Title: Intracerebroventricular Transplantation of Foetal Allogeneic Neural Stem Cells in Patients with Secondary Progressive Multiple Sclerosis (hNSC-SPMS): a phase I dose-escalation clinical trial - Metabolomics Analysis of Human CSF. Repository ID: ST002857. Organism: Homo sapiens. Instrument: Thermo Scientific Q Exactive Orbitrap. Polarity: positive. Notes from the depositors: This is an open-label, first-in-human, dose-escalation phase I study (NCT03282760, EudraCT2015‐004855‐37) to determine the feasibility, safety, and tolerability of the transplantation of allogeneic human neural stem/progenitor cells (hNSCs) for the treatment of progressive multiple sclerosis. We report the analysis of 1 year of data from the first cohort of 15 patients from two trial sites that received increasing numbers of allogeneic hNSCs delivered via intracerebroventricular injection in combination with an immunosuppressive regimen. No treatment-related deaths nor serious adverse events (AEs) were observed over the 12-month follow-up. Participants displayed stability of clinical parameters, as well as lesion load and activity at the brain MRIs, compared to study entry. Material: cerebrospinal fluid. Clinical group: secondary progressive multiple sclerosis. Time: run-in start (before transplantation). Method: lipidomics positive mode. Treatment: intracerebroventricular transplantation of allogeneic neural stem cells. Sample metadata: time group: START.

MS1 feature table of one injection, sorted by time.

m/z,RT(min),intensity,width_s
206.114,3.01,1.9e4,27
227.056,3.01,1.5e4,26
285.010,3.01,1.5e4,7
672.243,3.01,1.4e4,7
322.990,3.03,4.2e4,34
260.154,3.03,3.9e4,52
325.023,3.03,3.7e4,54
183.012,3.03,2.5e4,46
271.227,3.03,2.5e4,78
338.968,3.03,1.9e4,12
348.124,3.03,1.8e4,20
226.109,3.03,1.6e4,10
541.146,3.03,1.5e4,21
172.097,3.03,1.4e4,8
760.585,3.05,1.2e5,7
246.137,3.05,1.0e5,66
326.094,3.05,9.9e4,33
303.114,3.05,3.9e4,30
304.079,3.05,3.7e4,34
284.047,3.05,3.2e4,36
285.067,3.05,3.0e4,33
140.986,3.05,2.7e4,56
199.076,3.05,2.6e4,50
222.005,3.05,2.4e4,46
244.115,3.05,2.4e4,43
166.052,3.05,2.3e4,44
368.072,3.05,2.2e4,30
285.243,3.05,2.1e4,70
228.083,3.05,1.9e4,29
744.263,3.05,1.7e4,10
246.144,3.05,1.6e4,16
198.989,3.08,3.1e4,46
139.988,3.08,2.9e4,63
261.121,3.08,2.7e4,55
369.067,3.08,1.9e4,23
242.124,3.08,1.8e4,12
225.067,3.08,1.6e4,20
261.031,3.08,1.6e4,10
156.102,3.08,1.4e4,22
221.124,3.10,2.7e5,70
